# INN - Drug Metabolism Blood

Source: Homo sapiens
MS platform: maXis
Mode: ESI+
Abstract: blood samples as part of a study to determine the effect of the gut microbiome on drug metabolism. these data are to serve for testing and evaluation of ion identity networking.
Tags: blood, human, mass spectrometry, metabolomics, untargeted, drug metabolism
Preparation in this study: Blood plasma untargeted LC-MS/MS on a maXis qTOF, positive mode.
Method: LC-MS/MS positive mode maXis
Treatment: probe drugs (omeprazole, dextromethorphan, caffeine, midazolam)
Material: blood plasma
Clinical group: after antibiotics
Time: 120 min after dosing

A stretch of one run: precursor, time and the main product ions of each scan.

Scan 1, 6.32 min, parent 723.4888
mzs = { 495.2672, 551.3311, 552.3401, 607.3882, 608.4006, 663.4536, 664.4556, 685.3711, 685.4367, 686.4394, 687.4458 };
intensities = { 5.3, 5.5, 3.4, 8.4, 5.8, 11.2, 5.9, 4.4, 100.0, 31.8, 4.5 };

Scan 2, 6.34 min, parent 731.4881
mzs = { 198.0232, 250.1056, 278.8060, 303.2046, 359.2986, 395.0502, 398.7325, 413.2710, 459.3653, 470.8586, 480.6856, 495.9929, 521.1532, 530.8803, 561.6100, 644.2565, 663.4649, 679.1932, 683.8520, 685.4276, 686.4385, 687.3734, 687.4424, 688.3207, 688.4359, 705.4445, 706.4565, 727.4813, 728.4528, 729.9604 };
intensities = { 3.2, 5.4, 2.9, 7.4, 4.0, 4.0, 2.7, 4.5, 4.4, 3.5, 5.7, 3.2, 2.7, 4.9, 3.0, 6.1, 4.2, 5.6, 5.1, 3.4, 88.7, 4.4, 100.0, 2.9, 29.3, 3.7, 2.9, 8.1, 3.4, 2.7 };

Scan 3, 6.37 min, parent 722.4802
mzs = { 439.2102, 440.2202, 495.2635, 496.2647, 551.3266, 553.3409, 607.3978, 608.3913, 663.4537, 664.4624, 665.4583, 685.4349, 686.4390 };
intensities = { 3.1, 2.7, 8.7, 2.1, 14.4, 3.0, 5.5, 6.3, 18.6, 8.0, 2.9, 100.0, 33.0 };

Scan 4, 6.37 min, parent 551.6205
mzs = { 82.9427, 123.0397, 133.9696, 198.8591, 210.9871, 244.3008, 251.2403, 291.1884, 302.8171, 325.1566, 381.2747, 395.8911, 405.2149, 424.2070, 440.6638, 477.1999, 485.3748, 492.4597, 513.4057, 515.4051, 535.5278, 549.2925 };
intensities = { 87.5, 82.5, 87.5, 47.5, 62.5, 47.5, 75.0, 90.0, 67.5, 70.0, 100.0, 50.0, 42.5, 60.0, 42.5, 65.0, 55.0, 62.5, 52.5, 82.5, 60.0, 80.0 };

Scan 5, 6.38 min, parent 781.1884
mzs = { 115.0872, 207.0348, 209.0290, 223.0655, 223.8927, 246.8604, 268.0009, 270.8849, 297.0776, 298.0892, 349.8023, 355.0786, 356.0727, 357.2042, 371.1080, 372.1057, 373.1024, 396.1511, 422.7364, 442.6531, 445.0718, 445.1254, 446.1171, 447.1082, 448.7236, 450.8677, 504.1042, 520.1331, 536.1866, 573.3909, 622.5728, 636.9633, 663.4501, 677.3622, 779.5226, 781.1822 };
intensities = { 6.4, 6.6, 5.1, 12.8, 5.6, 5.4, 6.9, 5.7, 6.2, 10.8, 4.9, 4.7, 7.8, 6.4, 11.8, 6.1, 6.4, 5.4, 5.1, 5.1, 5.2, 9.1, 7.4, 6.9, 5.4, 5.7, 10.0, 5.1, 5.2, 6.4, 6.1, 5.2, 18.6, 6.4, 6.6, 100.0 };

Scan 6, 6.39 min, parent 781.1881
mzs = { 117.0654, 124.0878, 167.0514, 224.0590, 241.0918, 281.0555, 282.0451, 282.9795, 283.0454, 297.0796, 299.0701, 300.0620, 326.9847, 341.0139, 355.0717, 356.0712, 357.0717, 357.3625, 358.0693, 371.1028, 372.0995, 373.0986, 417.0422, 430.0932, 432.0887, 442.8682, 446.1197, 447.1227, 505.1023, 506.1096, 518.5281, 635.8954, 663.4526, 767.5714, 778.2204, 781.1876 };
intensities = { 2.1, 1.9, 5.2, 4.2, 1.9, 1.9, 2.9, 2.0, 2.5, 2.6, 2.5, 3.9, 2.2, 2.2, 10.7, 12.6, 8.7, 2.1, 3.2, 11.4, 8.9, 12.6, 3.2, 2.7, 3.7, 2.6, 3.1, 6.7, 5.8, 2.4, 2.1, 2.1, 3.7, 2.4, 4.4, 100.0 };

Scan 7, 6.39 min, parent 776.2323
mzs = { 149.0518, 209.0299, 223.0626, 224.0666, 225.0436, 241.0773, 267.0030, 281.0486, 285.0105, 297.0787, 299.0600, 300.0518, 301.0572, 341.0150, 345.0149, 355.0697, 356.0686, 358.0582, 359.0263, 371.1024, 372.0998, 373.0972, 374.1005, 415.0426, 429.0883, 430.0902, 431.0881, 432.7535, 445.1140, 446.1130, 447.1253, 448.1182, 503.1043, 504.1003, 519.1191, 776.2342 };
intensities = { 8.5, 7.1, 39.6, 14.3, 21.1, 7.8, 12.1, 35.5, 28.0, 35.4, 15.8, 9.5, 13.5, 23.0, 10.4, 62.4, 27.5, 9.8, 13.8, 100.0, 39.0, 19.6, 14.7, 10.2, 35.5, 19.6, 9.8, 7.1, 23.8, 16.1, 18.5, 7.6, 37.3, 15.5, 6.8, 8.1 };

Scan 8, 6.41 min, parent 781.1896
mzs = { 116.0778, 124.0867, 207.0310, 223.0629, 225.0399, 225.0659, 226.0441, 241.0769, 266.9973, 281.0536, 285.0070, 286.0017, 297.0787, 298.0800, 299.0738, 342.0149, 355.0680, 356.0681, 357.0725, 360.0286, 361.0244, 371.1049, 372.1032, 373.1002, 374.0981, 429.0889, 430.0951, 431.1170, 432.0882, 446.1296, 447.1176, 504.1113, 551.3285, 607.4039, 616.1730, 781.1866 };
intensities = { 1.9, 2.7, 3.8, 6.1, 2.7, 1.9, 2.1, 2.1, 3.5, 3.4, 2.1, 1.9, 3.6, 2.1, 3.6, 1.8, 7.0, 8.0, 6.3, 2.9, 2.5, 8.7, 9.8, 14.3, 3.7, 4.0, 4.0, 2.6, 3.6, 2.9, 5.5, 3.7, 1.7, 1.8, 1.7, 100.0 };

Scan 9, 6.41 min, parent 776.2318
mzs = { 167.0508, 207.0310, 223.0600, 225.0509, 265.0190, 266.9964, 281.0502, 282.0535, 285.0071, 297.0793, 298.0852, 299.0588, 300.0624, 341.0173, 355.0689, 356.0704, 356.3132, 359.0311, 360.0310, 371.1046, 372.1065, 373.0985, 374.1046, 415.0548, 416.0330, 429.0394, 429.0898, 430.0852, 443.1586, 445.1220, 446.1223, 447.1180, 503.1042, 504.1124, 505.1049, 519.1308 };
intensities = { 12.0, 10.2, 24.2, 11.4, 7.5, 15.2, 13.4, 11.4, 17.1, 14.4, 9.2, 47.2, 10.4, 15.2, 100.0, 35.0, 6.7, 18.9, 17.2, 89.0, 23.9, 26.1, 19.2, 7.0, 7.7, 7.9, 29.9, 16.6, 6.9, 42.7, 19.9, 16.9, 24.7, 14.7, 8.5, 9.4 };

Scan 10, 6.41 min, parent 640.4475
mzs = { 148.9790, 171.1036, 240.1316, 244.1230, 303.9375, 308.8299, 315.8509, 414.9773, 437.2201, 469.3589, 525.0601, 537.2280, 556.5920, 583.4396, 617.0334, 637.4659, 637.9659, 640.4466 };
intensities = { 5.4, 6.0, 11.6, 5.6, 7.4, 3.8, 5.8, 7.8, 4.5, 5.6, 5.8, 4.5, 5.6, 5.4, 3.8, 4.2, 6.0, 100.0 };

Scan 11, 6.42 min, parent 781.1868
mzs = { 116.0769, 116.1052, 117.0638, 167.0562, 207.0296, 223.0658, 224.0679, 225.0419, 281.0453, 283.0545, 284.0321, 286.0071, 297.0877, 299.0717, 343.0204, 355.0665, 356.0675, 357.0655, 360.0226, 362.0289, 371.1018, 372.1030, 373.0993, 374.0985, 430.0775, 431.0833, 433.0789, 445.1235, 446.1064, 447.1108, 505.0970, 520.1373, 663.4448, 745.1834, 778.2371, 781.1862 };
intensities = { 2.4, 2.2, 2.7, 4.4, 3.5, 6.5, 5.1, 2.2, 3.9, 2.8, 2.5, 3.2, 2.2, 4.4, 2.3, 7.4, 4.5, 9.9, 2.7, 3.7, 14.8, 9.8, 12.9, 3.2, 2.5, 3.5, 4.7, 5.7, 6.4, 4.2, 2.7, 2.9, 2.1, 2.7, 3.7, 100.0 };

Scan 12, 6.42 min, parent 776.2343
mzs = { 148.0669, 149.0393, 180.9636, 209.0136, 222.1087, 223.0644, 225.0470, 266.9970, 268.0113, 281.0498, 283.0416, 285.0021, 286.0140, 297.0827, 298.0908, 299.0617, 300.0781, 342.0209, 344.7358, 352.2119, 355.0704, 356.0665, 357.0661, 359.0241, 371.1009, 372.0974, 373.0901, 374.1055, 415.0354, 429.0873, 430.0917, 431.0846, 445.1209, 446.1246, 447.1305, 503.1082 };
intensities = { 10.0, 10.3, 9.8, 11.9, 12.1, 25.4, 13.8, 11.7, 11.9, 31.9, 9.1, 15.4, 11.2, 28.2, 10.0, 54.5, 10.3, 8.9, 13.0, 11.2, 84.4, 42.2, 17.7, 17.7, 100.0, 45.2, 28.2, 10.7, 10.7, 36.1, 20.0, 17.5, 65.0, 12.4, 21.9, 16.1 };

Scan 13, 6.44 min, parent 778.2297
mzs = { 167.0550, 224.0594, 225.0301, 240.1035, 267.0019, 268.9897, 281.0546, 282.0502, 285.0041, 286.0050, 297.0829, 299.0608, 300.0621, 312.3218, 323.0766, 355.0716, 356.0656, 357.0736, 358.0609, 359.0293, 371.1023, 372.0987, 373.1011, 374.1115, 429.0893, 431.0888, 445.1132, 446.0746, 446.1153, 447.1082, 503.1068, 519.1317, 520.1372, 659.4541, 682.2996, 774.6895 };
intensities = { 9.6, 19.2, 8.6, 9.9, 15.0, 13.3, 11.8, 18.2, 12.1, 8.1, 24.9, 15.5, 18.2, 8.1, 7.9, 56.9, 28.3, 12.1, 8.4, 23.6, 100.0, 44.1, 26.9, 8.6, 43.8, 29.3, 28.6, 8.1, 43.4, 16.5, 37.2, 11.6, 8.9, 8.1, 8.4, 8.1 };

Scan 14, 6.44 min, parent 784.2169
mzs = { 118.0817, 118.1206, 124.0832, 125.0697, 149.1318, 180.8914, 248.1705, 256.8216, 353.2829, 371.1492, 374.1096, 437.8537, 446.8502, 447.1084, 483.2931, 495.2670, 500.9832, 529.4162, 534.9510, 580.2093, 607.3819, 615.6107, 622.0656, 663.4540, 664.4422, 665.4445, 665.5564, 695.5873, 718.9110, 721.1961, 730.7158, 745.5742, 780.4796, 781.0927, 781.1871, 782.1951 };
intensities = { 5.8, 6.0, 19.3, 6.9, 7.9, 7.3, 7.1, 7.1, 6.0, 6.0, 7.9, 6.6, 5.4, 5.1, 8.3, 8.6, 6.2, 5.4, 5.4, 6.9, 5.8, 6.2, 5.6, 14.6, 6.9, 9.6, 7.1, 6.2, 6.0, 6.4, 9.0, 5.6, 5.8, 6.2, 100.0, 60.8 };

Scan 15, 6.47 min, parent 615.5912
mzs = { 123.0422, 216.9214, 222.8654, 223.8872, 239.9792, 245.9379, 251.8495, 267.1327, 287.1580, 292.9279, 293.8226, 302.8243, 303.9448, 305.1313, 309.1975, 316.7749, 344.7648, 345.3352, 345.9036, 353.8069, 364.8689, 368.0779, 370.1319, 402.2145, 403.8699, 433.8910, 438.8807, 447.9051, 450.9446, 485.3654, 487.1768, 499.4773, 567.3598, 573.1193, 596.8678, 613.4825 };
intensities = { 39.2, 45.1, 66.7, 66.7, 68.6, 43.1, 66.7, 72.6, 62.8, 76.5, 49.0, 33.3, 56.9, 53.0, 47.1, 45.1, 39.2, 100.0, 41.2, 45.1, 62.8, 45.1, 53.0, 74.5, 37.3, 39.2, 70.6, 39.2, 62.8, 31.4, 45.1, 86.2, 66.7, 70.6, 43.1, 41.2 };

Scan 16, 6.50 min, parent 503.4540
mzs = { 142.8983, 165.9317, 192.8999, 258.1251, 281.8697, 360.3166, 370.7857, 379.1226, 382.3198, 414.4152, 415.4460, 487.5040, 500.4610, 500.5624, 501.2710, 501.3473, 503.4557 };
intensities = { 7.8, 11.2, 9.5, 9.2, 7.6, 8.1, 5.9, 9.5, 6.7, 7.8, 5.0, 4.8, 5.6, 6.2, 4.5, 9.5, 100.0 };

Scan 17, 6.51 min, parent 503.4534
mzs = { 80.9488, 107.9655, 116.9229, 138.9041, 190.8984, 208.9178, 255.2282, 274.8846, 296.8643, 322.7872, 323.0063, 337.2234, 343.0464, 372.9247, 391.2462, 437.9955, 438.7549, 459.9675, 464.7925, 471.1057, 471.3542, 474.7982, 500.1438, 501.3516, 501.3837, 503.4510 };
intensities = { 7.6, 10.4, 6.2, 10.8, 10.1, 17.0, 14.9, 10.8, 14.2, 8.3, 8.7, 10.8, 10.4, 8.7, 5.9, 6.9, 8.3, 8.3, 9.7, 9.0, 5.9, 5.6, 11.8, 7.6, 8.7, 100.0 };

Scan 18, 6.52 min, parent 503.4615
mzs = { 107.9636, 111.9742, 147.0540, 200.8635, 216.9213, 218.9153, 225.1016, 254.8266, 271.1161, 286.8630, 305.1864, 337.9399, 348.8028, 392.7141, 401.7265, 403.3301, 435.2060, 454.7567, 465.3212, 500.9909, 501.3768, 501.4223 };
intensities = { 38.6, 39.8, 35.0, 20.5, 33.7, 21.7, 44.6, 25.3, 28.9, 26.5, 28.9, 55.4, 19.3, 49.4, 32.5, 44.6, 20.5, 22.9, 26.5, 24.1, 100.0, 30.1 };

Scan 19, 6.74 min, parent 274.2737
mzs = { 80.9469, 116.9701, 150.1006, 184.0701, 184.1568, 255.3046, 256.2516, 274.2733 };
intensities = { 6.8, 4.2, 5.3, 4.0, 8.4, 5.8, 4.7, 100.0 };

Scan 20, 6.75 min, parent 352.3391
mzs = { 75.0245, 87.0621, 91.0572, 93.0375, 99.0586, 105.0666, 111.1183, 113.0777, 125.0198, 125.1299, 155.1861, 157.1455, 179.1461, 214.2022, 217.1932, 218.9221, 245.2251, 268.9824, 272.0572, 284.8151, 293.1686, 310.9897, 311.2369, 324.8648, 328.0796, 329.2760, 329.3257, 330.3273, 335.3142, 347.3463, 352.3338 };
intensities = { 8.5, 13.2, 7.1, 17.6, 5.9, 8.5, 5.1, 8.8, 8.8, 8.1, 7.1, 9.5, 8.3, 7.3, 8.1, 7.8, 7.8, 4.9, 4.6, 7.8, 7.1, 5.1, 4.1, 8.1, 4.6, 7.8, 100.0, 14.1, 9.5, 11.5, 43.4 };

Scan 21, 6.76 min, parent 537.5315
mzs = { 190.8717, 208.8907, 255.8740, 281.2938, 282.2145, 282.2747, 282.7539, 283.2822, 291.7962, 299.2999, 300.3188, 306.2457, 312.3193, 341.2018, 346.8594, 363.7880, 373.8091, 379.2448, 408.7933, 414.9499, 448.8192, 463.3737, 465.7769, 471.7798, 477.1295, 478.3066, 483.1228, 489.7494, 489.7761, 489.8058, 490.8199, 493.3741, 498.1915, 498.3880, 535.4110, 537.5250 };
intensities = { 13.5, 8.4, 9.1, 18.2, 9.5, 100.0, 7.8, 18.2, 8.4, 70.3, 9.8, 9.1, 14.5, 11.2, 9.8, 10.8, 13.9, 11.5, 11.5, 12.2, 9.8, 10.1, 9.5, 10.8, 10.8, 8.8, 11.2, 11.2, 10.5, 12.2, 10.8, 9.5, 8.4, 10.1, 9.1, 30.7 };

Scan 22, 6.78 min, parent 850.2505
mzs = { 150.0396, 191.8931, 223.0640, 224.0645, 225.0587, 234.0827, 239.0936, 243.0219, 281.0480, 297.0721, 341.0165, 355.0721, 356.0708, 357.0639, 359.0268, 360.0342, 371.0380, 371.0991, 372.1032, 373.0965, 402.9585, 429.0953, 430.0802, 445.1141, 446.1140, 447.1184, 448.1171, 449.1155, 489.0356, 509.8212, 542.9849, 633.0988, 648.5427, 648.9345, 685.0853, 850.2487 };
intensities = { 12.5, 10.2, 17.8, 28.6, 9.3, 9.9, 10.8, 9.6, 22.2, 11.4, 21.6, 62.4, 21.6, 26.0, 32.9, 14.0, 10.2, 100.0, 31.5, 32.4, 10.8, 11.7, 9.6, 61.2, 16.9, 21.3, 9.9, 9.0, 9.9, 8.7, 9.3, 9.3, 9.3, 10.2, 9.6, 35.3 };

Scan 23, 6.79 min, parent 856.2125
mzs = { 123.0798, 149.0421, 234.8966, 266.9992, 281.8384, 282.9168, 283.0127, 284.0467, 356.0681, 357.0555, 358.0636, 359.0279, 359.0636, 360.0223, 361.0216, 371.0975, 372.1035, 373.0981, 374.1115, 391.0990, 430.0280, 446.1293, 447.1189, 449.1296, 452.8544, 500.1236, 503.0917, 505.1081, 530.7173, 532.1812, 648.5381, 817.3657, 847.9025, 852.9395, 853.2532, 856.2223 };
intensities = { 16.1, 14.5, 14.5, 24.8, 9.9, 10.3, 12.4, 12.8, 20.2, 28.9, 15.3, 17.4, 18.6, 13.6, 24.8, 17.4, 47.9, 31.0, 18.2, 11.6, 12.4, 10.7, 23.6, 21.1, 11.2, 20.2, 11.6, 12.4, 12.8, 10.3, 10.7, 13.6, 12.0, 12.8, 13.6, 100.0 };

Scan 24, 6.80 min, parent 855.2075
mzs = { 149.0412, 161.8412, 193.1188, 218.9207, 223.0668, 268.9969, 281.0631, 282.0525, 285.0103, 286.0102, 287.0089, 297.0841, 299.0600, 299.0894, 300.0549, 341.0166, 342.0171, 355.0685, 356.0665, 357.0698, 358.0709, 360.0334, 361.0309, 371.1012, 372.1062, 373.1033, 429.0837, 430.0875, 431.0888, 445.1292, 446.1196, 447.1180, 815.0002, 817.2043, 818.2216, 855.2084 };
intensities = { 4.6, 2.9, 2.7, 3.0, 10.1, 4.4, 3.0, 3.2, 4.3, 4.0, 4.3, 4.4, 3.7, 3.4, 3.5, 3.9, 3.2, 17.6, 13.4, 5.8, 7.5, 4.0, 5.1, 21.4, 15.5, 5.1, 3.7, 6.2, 7.3, 4.9, 9.0, 10.0, 5.4, 3.9, 3.2, 100.0 };

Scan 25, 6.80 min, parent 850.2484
mzs = { 149.0453, 207.0403, 223.0624, 239.0922, 267.0015, 281.0507, 282.0497, 283.0466, 285.0121, 297.0800, 298.0848, 299.0584, 299.3111, 341.0165, 343.0126, 354.9497, 355.0659, 356.0772, 357.0665, 358.0690, 359.0274, 360.0212, 371.0617, 371.1005, 372.1021, 373.0981, 373.1210, 415.0293, 429.0916, 430.0875, 431.0887, 445.1156, 446.1160, 447.1147, 818.2390, 850.2483 };
intensities = { 10.6, 10.6, 26.8, 8.3, 19.0, 17.5, 8.7, 13.5, 8.5, 32.1, 7.2, 13.1, 7.2, 29.6, 10.6, 7.4, 100.0, 32.1, 20.3, 13.3, 11.6, 10.2, 11.6, 78.0, 42.9, 8.0, 7.8, 10.2, 43.1, 13.3, 11.0, 49.3, 16.5, 23.0, 8.3, 13.5 };

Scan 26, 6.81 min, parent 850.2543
mzs = { 147.0603, 207.0246, 209.0270, 223.0649, 225.0534, 266.9958, 281.0495, 284.0492, 285.9990, 295.1049, 296.1076, 297.0826, 298.0821, 299.0625, 341.0216, 342.0232, 355.0689, 356.0681, 357.0616, 359.0299, 360.0238, 371.1031, 372.0997, 373.0951, 415.0404, 428.3140, 429.0917, 430.0928, 445.1190, 446.1255, 447.1195, 503.1019, 519.1403, 587.5132, 815.2066, 850.2568 };
intensities = { 10.5, 5.3, 5.3, 28.1, 6.2, 12.2, 16.5, 7.1, 5.6, 5.9, 5.7, 13.7, 6.2, 11.3, 9.2, 6.3, 100.0, 15.6, 11.7, 17.9, 5.4, 87.4, 25.1, 22.4, 6.0, 6.3, 23.8, 6.5, 52.9, 24.2, 10.1, 10.5, 11.9, 5.9, 9.8, 12.3 };

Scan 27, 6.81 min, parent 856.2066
mzs = { 168.0410, 223.0578, 224.0261, 224.0616, 268.9940, 282.0480, 298.0681, 334.1574, 355.0672, 356.0681, 357.0698, 358.0653, 358.8799, 359.0297, 361.0170, 371.0995, 373.0985, 375.0673, 381.1381, 415.0325, 418.0554, 429.0912, 431.0832, 446.1244, 447.0997, 452.7225, 505.1101, 528.8685, 579.1213, 812.8297, 818.2434, 833.6780, 840.2894, 853.2507, 853.4573, 856.2048 };
intensities = { 3.5, 3.7, 3.4, 3.9, 3.9, 3.1, 3.8, 4.5, 8.3, 19.3, 6.6, 7.6, 5.7, 3.1, 3.9, 10.2, 13.0, 3.7, 3.9, 3.6, 4.2, 6.9, 6.4, 4.2, 3.2, 4.5, 4.2, 3.2, 5.4, 4.6, 3.8, 3.5, 3.5, 4.5, 3.6, 100.0 };

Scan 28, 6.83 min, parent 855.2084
mzs = { 147.0640, 187.9832, 223.0596, 281.0600, 287.0008, 300.0662, 329.9019, 342.7716, 355.0630, 356.0706, 357.0008, 357.0675, 359.0298, 371.0960, 371.4269, 372.1004, 373.1009, 374.1072, 376.0723, 377.7361, 415.0449, 429.0902, 430.0827, 445.0877, 445.1272, 446.1132, 447.1161, 448.1311, 456.8894, 519.1415, 576.8743, 686.4545, 801.1650, 817.2603, 852.2260, 855.2053 };
intensities = { 5.5, 4.9, 7.8, 12.3, 6.1, 6.3, 5.1, 5.5, 15.2, 11.0, 6.0, 22.1, 9.4, 8.6, 6.3, 16.9, 19.8, 9.5, 5.1, 5.1, 6.9, 7.2, 10.6, 5.1, 9.5, 6.3, 5.2, 5.2, 6.0, 4.9, 4.9, 5.5, 5.4, 6.3, 7.4, 100.0 };

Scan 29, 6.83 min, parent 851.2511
mzs = { 149.0439, 223.0693, 224.0572, 225.0458, 243.0800, 248.9913, 250.9718, 255.0523, 266.9949, 281.0572, 282.0034, 285.0154, 297.0805, 299.0516, 301.0537, 342.0205, 355.0642, 356.0714, 357.0647, 358.0662, 359.0260, 360.0210, 371.1040, 372.1010, 373.1015, 429.0819, 431.0805, 445.1224, 446.1225, 447.1223, 481.1048, 503.0966, 577.2320, 647.6120, 815.2031, 848.6429 };
intensities = { 15.1, 21.3, 11.8, 18.7, 13.4, 10.8, 12.1, 10.8, 10.5, 36.4, 11.1, 14.8, 10.2, 19.7, 11.8, 13.8, 95.4, 61.0, 16.7, 14.8, 19.0, 11.1, 100.0, 64.6, 17.1, 12.8, 20.3, 33.4, 22.9, 29.2, 10.2, 10.2, 9.8, 10.5, 14.1, 15.1 };

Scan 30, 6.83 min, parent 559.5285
mzs = { 107.9638, 140.9033, 167.9220, 175.0051, 190.9023, 217.1043, 220.8484, 223.8794, 233.9210, 253.0934, 258.8017, 267.1663, 278.2389, 281.8419, 312.3004, 315.9605, 319.2756, 322.7760, 345.1636, 357.8970, 376.9274, 386.7726, 422.8885, 429.2053, 433.9572, 499.2165, 519.0125, 557.4208, 557.4700 };
intensities = { 100.0, 43.1, 39.7, 44.8, 37.9, 53.4, 48.3, 53.4, 56.9, 53.4, 39.7, 53.4, 70.7, 63.8, 70.7, 53.4, 44.8, 34.5, 62.1, 53.4, 37.9, 31.0, 36.2, 53.4, 56.9, 41.4, 37.9, 50.0, 53.4 };
